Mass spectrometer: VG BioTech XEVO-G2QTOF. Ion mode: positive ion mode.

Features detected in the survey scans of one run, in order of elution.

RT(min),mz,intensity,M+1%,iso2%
0.62,159.969,3.7e2,-,-
0.65,118.942,6.4e2,-,-
0.66,182.988,3.6e2,-,-
0.66,163.940,4.9e2,-,-
0.67,159.966,4.6e2,-,-
0.67,145.932,3.6e2,-,-
0.68,143.959,4.8e2,-,-
0.71,232.923,4.3e2,-,-
0.72,286.961,6.7e2,-,-
0.72,255.941,5.4e2,-,-
0.72,227.987,5.4e2,-,-
0.72,231.915,4.3e2,-,-
0.72,451.909,5.5e2,-,-
0.72,243.999,6.6e2,-,-
0.72,299.890,3.7e2,-,-
0.72,214.913,3.6e2,-,-
0.72,610.897,5.0e2,-,-
0.72,272.943,5.0e2,-,-
0.72,470.918,4.3e2,-,-
0.72,414.877,4.2e2,-,-
0.72,160.993,4.6e2,-,-
0.73,113.010,6.0e2,-,-
0.73,315.950,3.7e2,-,-
0.73,415.870,4.5e2,-,-
0.73,94.546,4.0e2,-,-
0.73,413.923,8.6e2,-,-
0.73,355.934,6.3e2,-,-
0.73,272.940,4.4e2,-,-
0.73,336.923,3.9e2,-,-
0.73,271.949,9.0e2,-,-
0.73,337.970,4.7e2,-,-
0.73,287.965,4.0e2,-,-
0.73,356.924,3.6e2,-,-
0.73,227.983,7.3e2,-,-
0.73,499.907,6.9e2,-,-
0.73,186.956,5.2e2,-,-
0.73,423.956,4.5e2,-,-
0.73,413.880,4.4e2,-,-
0.73,425.950,4.2e2,-,-
0.73,254.942,3.6e2,-,-
